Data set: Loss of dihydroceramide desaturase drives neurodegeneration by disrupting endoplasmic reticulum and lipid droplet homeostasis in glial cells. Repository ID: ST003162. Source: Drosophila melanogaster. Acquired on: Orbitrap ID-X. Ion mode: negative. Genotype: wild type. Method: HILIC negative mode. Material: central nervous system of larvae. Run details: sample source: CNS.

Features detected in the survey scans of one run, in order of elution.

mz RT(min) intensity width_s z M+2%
120.056 3.73 3.8e3 11 - -
71.014 3.73 3.7e3 9 - -
125.899 3.73 3.1e3 31 - -
119.035 3.73 3.1e3 9 - -
135.020 3.73 2.3e3 19 - -
145.040 3.73 2.2e3 41 - -
110.940 3.73 2.0e3 19 - -
130.086 3.76 1.9e4 7 - -
134.047 3.76 1.2e4 33 - -
88.040 3.76 8.2e3 24 - -
173.494 3.76 6.4e3 48 - -
125.900 3.76 5.5e3 15 - -
109.942 3.76 5.3e3 13 - -
73.029 3.76 5.2e3 30 - -
143.108 3.76 5.1e3 9 - -
108.020 3.76 4.7e3 11 - -
171.103 3.76 4.2e3 46 - -
146.046 3.76 3.7e3 24 - -
105.046 3.76 3.6e3 17 - -
154.947 3.76 3.5e3 15 - -
139.015 3.76 3.5e3 9 - -
124.040 3.76 3.2e3 17 - -
154.087 3.76 3.0e3 26 - -
145.050 3.76 2.9e3 39 - -
74.991 3.76 2.6e3 9 - -
86.025 3.76 2.6e3 18 - -
159.066 3.76 2.3e3 15 - -
185.082 3.76 2.1e3 71 - -
103.015 3.76 2.0e3 11 - -
149.035 3.76 2.0e3 35 - -
76.970 3.79 1.6e4 46 - -
283.259 3.79 1.1e4 33 - -
99.009 3.79 9.4e3 20 - -
148.040 3.79 8.5e3 13 - -
111.009 3.79 6.5e3 17 - -
142.051 3.79 5.5e3 20 - -
236.005 3.79 5.3e3 15 - -
168.050 3.79 5.2e3 30 - -
199.170 3.79 5.0e3 65 - -
100.986 3.79 4.8e3 9 - -
110.025 3.79 4.7e3 13 - -
118.041 3.79 4.3e3 31 - -
158.036 3.79 4.2e3 43 - -
190.036 3.79 3.5e3 11 - -
101.061 3.79 3.3e3 15 - -
216.015 3.79 3.1e3 18 - -
123.056 3.79 3.0e3 13 - -
165.040 3.79 3.0e3 9 - -
144.020 3.79 3.0e3 44 - -
100.040 3.79 2.8e3 35 - -
77.014 3.79 2.6e3 28 - -
133.052 3.79 2.6e3 28 - -
156.057 3.79 2.5e3 18 - -
84.009 3.79 2.2e3 50 - -
110.036 3.79 2.2e3 13 - -
162.067 3.79 2.2e3 13 - -
217.108 3.79 1.9e3 67 - -
96.009 3.82 6.7e3 85 - -
154.026 3.82 5.7e3 11 - -
71.014 3.82 5.0e3 15 - -
139.051 3.82 4.1e3 26 - -
295.808 3.82 3.7e3 28 - -
115.076 3.82 3.4e3 7 - -
143.071 3.82 3.3e3 43 - -
135.056 3.82 2.7e3 44 - -
99.045 3.82 2.6e3 18 - -
183.067 3.82 2.4e3 99 - -
129.092 3.82 2.3e3 17 - -
74.991 3.82 2.3e3 22 - -
160.051 3.82 2.2e3 59 - -
72.993 3.82 1.9e3 18 - -
83.024 3.85 1.2e4 39 - -
102.056 3.85 5.6e3 17 - -
129.018 3.85 5.5e3 39 - -
109.041 3.85 5.3e3 11 - -
114.056 3.85 5.0e3 17 - -
114.935 3.85 4.3e3 9 - -
153.030 3.85 3.1e3 15 - -
131.089 3.85 2.8e3 11 - -
94.030 3.85 2.8e3 17 - -
122.025 3.85 2.3e3 18 - -
191.020 3.88 1.1e4 67 - -
148.051 3.88 5.6e3 15 - -
170.997 3.88 5.6e3 30 - -
125.036 3.88 5.5e3 15 - -
75.009 3.88 5.5e3 50 - -
142.041 3.88 4.5e3 65 - -
144.057 3.88 4.2e3 71 - -
267.069 3.88 3.6e3 7 - -
115.040 3.88 3.1e3 26 - -
131.046 3.88 3.0e3 13 - -
112.040 3.88 2.8e3 20 - -
259.130 3.88 2.7e3 17 - -
117.046 3.88 2.6e3 20 - -
110.036 3.88 2.5e3 9 - -
259.119 3.88 2.4e3 72 - -
158.047 3.88 2.4e3 30 - -
158.082 3.88 2.2e3 18 - -
147.030 3.91 1.7e4 20 - -
157.123 3.91 9.1e3 54 - -
